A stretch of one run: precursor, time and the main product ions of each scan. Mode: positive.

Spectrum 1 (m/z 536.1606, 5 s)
big peaks [above 25% of base peak]: 149.044, 281.050, 299.061, 415.035
mid-size peaks [5-25%]: 167.055, 221.084, 223.063, 239.094, 341.017, 344.975, 359.028
small peaks [below 5%]: 225.042, 326.965, 355.068, 503.107

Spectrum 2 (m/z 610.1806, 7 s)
big peaks [above 25% of base peak]: 285.009, 355.069
mid-size peaks [5-25%]: 149.045, 167.055, 221.084, 239.094, 281.051, 299.061, 400.984, 415.035, 418.995
small peaks [below 5%]: 225.042, 344.976, 489.059

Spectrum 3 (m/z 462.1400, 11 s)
big peaks [above 25% of base peak]: 445.279
mid-size peaks [5-25%]: 399.354, 417.142, 444.112
small peaks [below 5%]: 341.300, 363.436, 402.334, 426.050, 446.168

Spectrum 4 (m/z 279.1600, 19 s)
big peaks [above 25% of base peak]: 205.170, 261.265
mid-size peaks [5-25%]: 149.164, 167.194, 206.074, 219.197, 237.961, 262.145
small peaks [below 5%]: 174.214, 191.210, 201.211, 207.166, 221.263, 235.255, 251.231, 252.318

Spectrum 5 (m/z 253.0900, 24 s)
big peaks [above 25% of base peak]: 138.154, 195.079, 196.222, 236.257
mid-size peaks [5-25%]: 113.129, 152.955, 154.046, 155.053, 156.080, 169.141, 175.126, 191.199, 210.261, 211.174, 237.190, 244.086
small peaks [below 5%]: 116.147, 129.016

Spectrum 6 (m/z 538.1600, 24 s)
big peaks [above 25% of base peak]: 149.044, 281.050, 283.048, 299.061, 300.061, 301.058, 417.034
mid-size peaks [5-25%]: 151.041, 167.055, 221.083, 223.065, 282.051, 343.016, 346.973, 359.028, 361.025, 416.035, 505.105

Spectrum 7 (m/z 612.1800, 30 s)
big peaks [above 25% of base peak]: 221.083, 285.009, 355.069, 356.069, 357.066
mid-size peaks [5-25%]: 149.045, 167.055, 222.084, 223.080, 239.094, 281.051, 286.009, 287.006, 299.061, 301.058, 402.983, 417.034, 420.990

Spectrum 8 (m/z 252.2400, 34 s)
big peaks [above 25% of base peak]: 138.142, 140.127, 234.234
mid-size peaks [5-25%]: 138.817, 140.847, 166.209, 196.025, 207.226, 235.299

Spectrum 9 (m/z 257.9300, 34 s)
big peaks [above 25% of base peak]: 257.932
mid-size peaks [5-25%]: 98.975, 136.931, 172.944, 196.963, 207.139, 214.952, 232.882

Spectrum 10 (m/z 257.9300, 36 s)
big peaks [above 25% of base peak]: 197.047, 239.288, 240.279, 241.213
mid-size peaks [5-25%]: 96.997, 144.134, 158.178, 163.206, 168.113, 171.945, 183.048, 213.143, 214.167, 216.227, 217.115, 223.169, 230.255, 241.841

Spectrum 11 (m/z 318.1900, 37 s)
big peaks [above 25% of base peak]: 99.088, 157.062, 259.184, 283.315, 300.228, 301.217
mid-size peaks [5-25%]: 115.150, 165.117, 233.210, 238.936, 241.301, 258.133, 273.273, 274.296, 275.299, 276.239, 277.304, 291.684

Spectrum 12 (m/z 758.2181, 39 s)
big peaks [above 25% of base peak]: 149.044, 221.084, 225.042, 281.050, 299.061, 341.017, 355.068, 359.027, 415.036
mid-size peaks [5-25%]: 167.055, 184.073, 239.095, 285.009, 344.976, 390.111, 429.088
small peaks [below 5%]: 106.921, 159.112

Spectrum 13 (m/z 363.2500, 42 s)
big peaks [above 25% of base peak]: 247.222, 345.259
mid-size peaks [5-25%]: 149.107, 265.226, 266.121, 303.094, 304.130, 318.308, 346.222
small peaks [below 5%]: 182.072, 247.986, 300.150, 307.185, 317.118, 319.209, 320.101, 322.313, 354.432

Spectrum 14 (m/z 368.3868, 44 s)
big peaks [above 25% of base peak]: 327.155, 350.331, 351.254
mid-size peaks [5-25%]: 123.112, 181.212, 264.325, 296.211, 300.015, 306.278, 307.081, 308.115, 309.343, 310.252, 323.378, 324.257, 325.278, 326.248, 332.393

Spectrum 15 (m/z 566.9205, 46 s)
big peaks [above 25% of base peak]: 506.400, 507.253, 526.163, 548.539, 549.336
mid-size peaks [5-25%]: 319.302, 395.367, 433.407, 435.092, 469.402, 477.142, 493.420, 522.326, 523.415, 531.496, 549.953, 557.848, 559.130

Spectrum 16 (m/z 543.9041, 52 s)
big peaks [above 25% of base peak]: 445.458, 480.655, 481.416, 483.486, 484.313, 499.399, 525.440, 526.289, 527.242
mid-size peaks [5-25%]: 368.440, 385.268, 437.458, 446.381, 455.389, 456.428, 508.331, 509.521, 527.864

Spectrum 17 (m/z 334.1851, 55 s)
big peaks [above 25% of base peak]: 113.088, 271.330, 289.202, 316.216, 317.318
mid-size peaks [5-25%]: 86.120, 123.149, 131.167, 137.091, 169.135, 187.049, 215.248, 250.135, 278.323, 288.040, 290.070, 299.239, 307.145

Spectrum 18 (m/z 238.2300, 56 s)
big peaks [above 25% of base peak]: 124.122, 138.162, 139.147, 196.168, 197.050, 221.169
mid-size peaks [5-25%]: 125.061, 166.839, 178.174, 193.234, 210.233
small peaks [below 5%]: 88.125, 88.906, 139.922, 163.093, 174.150, 180.228, 182.791

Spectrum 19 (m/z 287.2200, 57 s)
big peaks [above 25% of base peak]: 177.067
mid-size peaks [5-25%]: 128.953, 160.976, 185.117
small peaks [below 5%]: 97.005, 115.963, 121.046, 124.998, 178.072, 178.835, 195.076, 201.883, 203.127, 222.967, 224.964, 260.220, 278.753, 279.081

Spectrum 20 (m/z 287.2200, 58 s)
big peaks [above 25% of base peak]: 177.138, 185.226, 227.179, 245.307, 269.179, 270.303
mid-size peaks [5-25%]: 174.187, 181.204, 187.029, 197.125, 203.200, 213.192, 242.222, 243.237, 246.267, 247.071, 252.763
small peaks [below 5%]: 129.015

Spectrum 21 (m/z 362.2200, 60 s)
big peaks [above 25% of base peak]: 299.327, 317.386, 321.257, 327.270, 344.304, 345.217
mid-size peaks [5-25%]: 124.093, 240.223, 249.078, 265.222, 274.241, 287.294, 302.276, 303.062, 303.964, 316.755, 320.166, 343.351

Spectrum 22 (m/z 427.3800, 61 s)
big peaks [above 25% of base peak]: 269.287, 287.298, 315.312
mid-size peaks [5-25%]: 129.063, 185.114, 297.340, 298.245, 329.083, 367.205, 409.246, 409.935
small peaks [below 5%]: 141.168, 368.025, 382.321, 383.271, 391.319, 397.477, 410.762

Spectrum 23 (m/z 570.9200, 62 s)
big peaks [above 25% of base peak]: 527.334, 552.827, 553.659, 554.338
mid-size peaks [5-25%]: 209.139, 413.237, 431.322, 441.475, 445.028, 472.186, 481.519, 483.360, 507.378, 511.486, 513.479, 514.359, 526.352, 530.108

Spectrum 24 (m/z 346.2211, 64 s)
big peaks [above 25% of base peak]: 283.340, 305.223, 328.371, 329.374
mid-size peaks [5-25%]: 172.100, 185.161, 204.070, 216.260, 238.968, 241.791, 261.233, 266.276, 286.224, 287.022, 302.258, 310.977, 319.050, 327.692

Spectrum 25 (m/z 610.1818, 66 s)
big peaks [above 25% of base peak]: 285.009, 355.069
mid-size peaks [5-25%]: 149.044, 167.055, 221.084, 239.094, 281.050, 299.061, 344.975, 400.984, 415.035, 418.994
small peaks [below 5%]: 225.043, 373.080

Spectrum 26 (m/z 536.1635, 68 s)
big peaks [above 25% of base peak]: 149.045, 281.050, 299.061, 415.035
mid-size peaks [5-25%]: 167.055, 221.084, 223.063, 239.094, 341.017, 344.975, 359.028
small peaks [below 5%]: 225.042, 326.964, 355.068, 503.106

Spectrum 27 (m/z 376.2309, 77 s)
big peaks [above 25% of base peak]: 296.862, 314.874
mid-size peaks [5-25%]: 156.044, 188.983, 194.073, 201.798, 256.890, 271.070, 274.902, 336.801, 362.132

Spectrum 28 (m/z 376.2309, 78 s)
big peaks [above 25% of base peak]: 317.206, 359.390
mid-size peaks [5-25%]: 177.941, 237.139, 267.286, 279.272, 332.245, 333.384, 335.155, 342.380, 358.748, 360.201, 361.366
small peaks [below 5%]: 147.189, 190.215, 253.195, 261.295, 311.312

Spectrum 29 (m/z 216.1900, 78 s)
big peaks [above 25% of base peak]: 198.184
small peaks [below 5%]: 107.119, 111.057, 138.846, 185.000, 207.129

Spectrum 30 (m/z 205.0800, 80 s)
big peaks [above 25% of base peak]: 135.006, 163.986, 177.215
mid-size peaks [5-25%]: 121.100, 131.084, 133.147, 145.103, 158.911, 167.098

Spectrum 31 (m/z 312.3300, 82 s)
big peaks [above 25% of base peak]: 106.860, 139.182, 166.022, 182.199, 195.217, 202.196, 207.196, 234.227, 240.092, 252.182, 268.808, 270.110, 271.119, 277.302
mid-size peaks [5-25%]: 136.115, 171.143, 179.791, 310.067

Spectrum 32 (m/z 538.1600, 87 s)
big peaks [above 25% of base peak]: 149.045, 167.055, 281.050, 283.048, 299.061, 300.062, 301.058, 346.973, 361.025, 417.034
mid-size peaks [5-25%]: 150.043, 151.041, 223.063, 282.050, 344.975, 359.025, 415.034, 416.037

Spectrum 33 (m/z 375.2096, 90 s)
big peaks [above 25% of base peak]: 313.285, 316.249, 331.405, 341.347, 358.403, 359.250
mid-size peaks [5-25%]: 109.046, 151.185, 193.855, 222.213, 246.218, 273.092, 295.356, 304.287, 317.174, 320.353, 332.998, 360.237

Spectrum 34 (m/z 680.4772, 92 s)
big peaks [above 25% of base peak]: 595.054, 617.234, 618.281, 620.190, 624.717, 635.350, 662.403, 663.209, 663.812
mid-size peaks [5-25%]: 492.577, 494.444, 539.315, 559.391, 564.127, 583.298, 607.229, 621.079, 638.852

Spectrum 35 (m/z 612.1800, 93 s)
big peaks [above 25% of base peak]: 221.083, 285.008, 355.068, 356.069, 357.066
mid-size peaks [5-25%]: 149.044, 223.080, 239.094, 241.091, 281.051, 283.047, 286.008, 287.006, 299.060, 301.058, 402.981, 417.033, 420.992

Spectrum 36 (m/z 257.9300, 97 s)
big peaks [above 25% of base peak]: 257.932
mid-size peaks [5-25%]: 106.920, 128.958, 133.105, 151.091, 156.102, 172.950, 196.964, 215.057, 215.065, 232.881, 251.839

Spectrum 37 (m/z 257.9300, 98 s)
big peaks [above 25% of base peak]: 213.196, 240.217, 241.271
mid-size peaks [5-25%]: 169.221, 197.211, 211.173, 212.230, 214.134, 216.257, 217.048, 221.132, 223.186, 238.107, 239.168
small peaks [below 5%]: 157.119, 170.022, 181.185, 200.211

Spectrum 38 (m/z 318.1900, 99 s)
big peaks [above 25% of base peak]: 258.242, 300.314, 301.341
mid-size peaks [5-25%]: 101.112, 114.866, 123.149, 141.102, 157.179, 169.044, 174.109, 208.167, 228.235, 251.280, 259.175, 264.087, 274.042, 299.334, 307.860

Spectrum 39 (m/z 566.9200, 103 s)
big peaks [above 25% of base peak]: 507.235, 523.278, 526.266, 548.778, 549.480
mid-size peaks [5-25%]: 170.088, 392.405, 435.726, 469.351, 479.166, 504.340, 509.375, 521.679, 525.147, 531.740, 539.699, 544.230, 550.466

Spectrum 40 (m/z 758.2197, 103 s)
big peaks [above 25% of base peak]: 149.044, 221.084, 225.042, 281.050, 299.061, 341.017, 355.068, 359.028, 415.035
mid-size peaks [5-25%]: 167.055, 184.073, 239.095, 285.009, 344.974, 429.089, 474.997, 520.900, 583.818

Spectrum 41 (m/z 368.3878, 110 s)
big peaks [above 25% of base peak]: 279.191, 308.313, 309.205, 323.286, 324.376, 327.347, 350.405
mid-size peaks [5-25%]: 250.265, 273.770, 283.321, 298.739, 307.298, 310.380, 316.318, 325.290, 337.414, 339.828, 341.183

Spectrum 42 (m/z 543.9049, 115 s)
big peaks [above 25% of base peak]: 404.453, 446.379, 469.981, 481.519, 483.482, 487.476, 499.554, 511.402, 525.649, 526.703, 527.385
mid-size peaks [5-25%]: 311.994, 381.446, 419.245, 436.212, 441.394, 508.509, 538.032

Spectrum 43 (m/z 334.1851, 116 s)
big peaks [above 25% of base peak]: 112.954, 289.205, 316.337, 317.279
mid-size peaks [5-25%]: 129.123, 145.179, 153.866, 171.162, 171.855, 207.265, 237.233, 274.216, 275.137, 275.814, 290.068, 291.365, 293.107, 294.073

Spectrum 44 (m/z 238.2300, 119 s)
big peaks [above 25% of base peak]: 124.134, 126.171, 138.176, 197.096, 220.170, 221.206
mid-size peaks [5-25%]: 124.995, 178.070, 196.194, 202.224, 210.079
small peaks [below 5%]: 126.888, 167.162, 168.177, 198.123, 215.120

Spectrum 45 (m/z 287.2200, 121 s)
big peaks [above 25% of base peak]: 177.067
mid-size peaks [5-25%]: 128.953, 185.116, 203.127, 224.965
small peaks [below 5%]: 106.919, 125.000, 127.042, 160.975, 196.776, 236.198, 257.078, 264.166

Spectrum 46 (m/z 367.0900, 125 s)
big peaks [above 25% of base peak]: 309.188, 340.254, 349.334
mid-size peaks [5-25%]: 117.132, 229.806, 265.313, 271.298, 304.316, 305.805, 307.211, 321.240, 333.028, 350.346
small peaks [below 5%]: 169.216, 175.206, 213.178, 269.251, 323.220

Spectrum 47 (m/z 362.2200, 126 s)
big peaks [above 25% of base peak]: 299.238, 302.309, 317.074, 344.204, 345.171
mid-size peaks [5-25%]: 181.137, 223.915, 239.129, 258.160, 265.017, 272.302, 277.270, 281.331, 290.157, 296.310, 304.337, 327.045, 334.414

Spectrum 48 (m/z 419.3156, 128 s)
big peaks [above 25% of base peak]: 357.302, 402.304, 403.316
mid-size peaks [5-25%]: 115.088, 149.035, 275.287, 276.335, 315.284, 317.311, 322.270, 331.819, 344.725, 358.113, 360.158, 375.380, 376.330, 377.343, 385.474

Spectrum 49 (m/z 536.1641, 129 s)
big peaks [above 25% of base peak]: 149.045, 281.051, 299.061, 415.036
mid-size peaks [5-25%]: 167.055, 221.084, 223.063, 239.094, 341.017, 344.976, 359.028
small peaks [below 5%]: 225.042, 326.964, 355.070, 503.106

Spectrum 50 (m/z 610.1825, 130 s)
big peaks [above 25% of base peak]: 285.009, 355.069
mid-size peaks [5-25%]: 149.044, 167.055, 221.084, 239.094, 281.050, 299.061, 344.975, 400.984, 415.035, 418.994
small peaks [below 5%]: 225.042, 373.079, 489.054

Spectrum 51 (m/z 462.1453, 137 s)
big peaks [above 25% of base peak]: 445.368
mid-size peaks [5-25%]: 399.419
small peaks [below 5%]: 169.186, 371.930, 402.072, 417.452, 418.312, 427.488, 446.544

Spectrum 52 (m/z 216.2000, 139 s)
big peaks [above 25% of base peak]: 198.185
mid-size peaks [5-25%]: 106.920
small peaks [below 5%]: 97.966, 121.024, 141.093, 199.100

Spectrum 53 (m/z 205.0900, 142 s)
big peaks [above 25% of base peak]: 163.153, 187.084
mid-size peaks [5-25%]: 111.059, 118.988, 123.166, 147.026, 160.937, 169.841, 176.102
small peaks [below 5%]: 152.128, 198.826

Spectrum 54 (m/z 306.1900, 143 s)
big peaks [above 25% of base peak]: 289.277
mid-size peaks [5-25%]: 162.191, 169.807, 211.805, 220.876, 243.089, 246.278, 258.184, 261.245, 263.275, 270.185, 271.297, 275.290
small peaks [below 5%]: 108.124, 228.985, 264.115

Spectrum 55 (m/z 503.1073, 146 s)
big peaks [above 25% of base peak]: 281.099, 341.274, 415.208, 443.029, 458.803, 485.169, 486.238
mid-size peaks [5-25%]: 221.250, 270.318, 282.123, 285.274, 405.207, 421.462, 440.460, 443.806, 468.218, 481.383, 483.553

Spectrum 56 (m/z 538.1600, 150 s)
big peaks [above 25% of base peak]: 149.044, 167.055, 281.051, 283.047, 299.061, 300.062, 301.058, 346.973, 417.033
mid-size peaks [5-25%]: 150.043, 151.041, 221.083, 223.067, 282.051, 343.014, 344.975, 361.025, 415.037

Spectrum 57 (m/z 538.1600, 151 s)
big peaks [above 25% of base peak]: 505.267, 521.238
mid-size peaks [5-25%]: 281.191, 282.282, 283.158
small peaks [below 5%]: 484.042, 504.343, 519.666

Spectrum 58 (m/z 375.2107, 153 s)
big peaks [above 25% of base peak]: 295.191, 313.245, 331.264, 341.237, 358.321, 359.095
mid-size peaks [5-25%]: 97.085, 99.125, 139.113, 169.169, 183.192, 246.219, 258.137, 279.189, 314.195, 332.317, 339.935, 360.277

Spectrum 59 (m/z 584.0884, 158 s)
big peaks [above 25% of base peak]: 486.386, 503.519, 539.365, 566.493, 576.098
mid-size peaks [5-25%]: 350.193, 405.345, 441.169, 496.860, 504.410, 521.538, 523.995, 525.624, 540.301, 548.466, 554.468, 565.529, 567.367

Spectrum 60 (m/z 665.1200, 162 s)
big peaks [above 25% of base peak]: 524.233, 525.272, 542.277, 543.275, 608.621, 609.588
mid-size peaks [5-25%]: 552.640, 553.633, 607.782, 647.525, 648.787, 653.760, 656.846
small peaks [below 5%]: 526.165, 551.558, 620.528, 633.561, 646.496

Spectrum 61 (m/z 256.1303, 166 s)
big peaks [above 25% of base peak]: 174.148
mid-size peaks [5-25%]: 156.138, 256.130
small peaks [below 5%]: 98.096

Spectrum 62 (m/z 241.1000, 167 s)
big peaks [above 25% of base peak]: 223.222
mid-size peaks [5-25%]: 205.238, 223.874
small peaks [below 5%]: 165.185

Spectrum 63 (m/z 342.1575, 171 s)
big peaks [above 25% of base peak]: 325.302
mid-size peaks [5-25%]: 213.024, 239.279, 281.250, 297.295
small peaks [below 5%]: 256.197, 279.260, 286.288, 296.310, 298.261, 301.011, 307.239, 310.273, 323.213, 333.785

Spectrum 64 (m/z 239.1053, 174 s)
big peaks [above 25% of base peak]: 133.058, 221.226
mid-size peaks [5-25%]: 111.147, 126.896, 156.174, 167.211, 178.108, 193.112, 194.946, 211.268
small peaks [below 5%]: 66.906, 125.950, 131.939, 133.840, 155.071, 180.046, 219.806

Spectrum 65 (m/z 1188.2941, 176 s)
big peaks [above 25% of base peak]: 1153.624
mid-size peaks [5-25%]: 577.440, 640.932, 830.840, 952.701, 1054.487, 1085.845, 1112.546, 1138.445, 1143.231, 1156.760, 1170.914, 1182.538
small peaks [below 5%]: 552.029, 603.501, 820.792, 866.043, 1186.543

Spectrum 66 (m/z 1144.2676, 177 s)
big peaks [above 25% of base peak]: 961.649, 1109.684, 1126.830, 1127.706
mid-size peaks [5-25%]: 488.463, 547.001, 577.583, 669.666, 685.626, 738.485, 769.604, 873.036, 901.764, 918.977, 983.901, 1006.889, 1112.717, 1116.584

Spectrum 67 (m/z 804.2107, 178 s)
big peaks [above 25% of base peak]: 619.765, 769.471, 787.023, 787.698
mid-size peaks [5-25%]: 618.874, 796.260
small peaks [below 5%]: 537.723, 617.848, 621.013, 638.929, 699.529, 740.737, 751.324, 759.702, 760.547, 772.523, 774.308, 785.783

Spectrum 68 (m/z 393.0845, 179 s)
big peaks [above 25% of base peak]: 337.113, 375.333, 384.434
mid-size peaks [5-25%]: 337.740, 361.357, 374.376, 376.411
small peaks [below 5%]: 239.281, 333.271, 347.367, 348.380, 349.363, 357.333

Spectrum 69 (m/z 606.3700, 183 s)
big peaks [above 25% of base peak]: 589.564, 598.087
mid-size peaks [5-25%]: 571.547, 588.606
small peaks [below 5%]: 247.298, 531.757

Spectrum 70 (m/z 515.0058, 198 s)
big peaks [above 25% of base peak]: 104.992, 186.995, 268.998

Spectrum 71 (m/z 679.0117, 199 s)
big peaks [above 25% of base peak]: 186.995, 268.998
mid-size peaks [5-25%]: 104.992

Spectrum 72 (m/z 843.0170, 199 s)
big peaks [above 25% of base peak]: 679.187, 761.175
mid-size peaks [5-25%]: 515.192, 597.188, 679.924

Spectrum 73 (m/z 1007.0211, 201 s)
big peaks [above 25% of base peak]: 843.187, 925.206
mid-size peaks [5-25%]: 679.230, 761.276, 844.291
small peaks [below 5%]: 515.251, 841.451

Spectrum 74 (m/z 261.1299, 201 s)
big peaks [above 25% of base peak]: 156.111, 157.128, 170.101, 179.101, 186.874, 216.240, 217.206, 243.227, 244.285
mid-size peaks [5-25%]: 154.111, 173.812, 179.922, 188.959, 205.249, 214.164, 219.215

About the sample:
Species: Homo sapiens
Instrument: LTQ Orbitrap Velos
Time: 36 h
Treatment: icMERS-CoV infection
Method: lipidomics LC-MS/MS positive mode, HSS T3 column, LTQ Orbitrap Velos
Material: primary human airway epithelial cells
Title: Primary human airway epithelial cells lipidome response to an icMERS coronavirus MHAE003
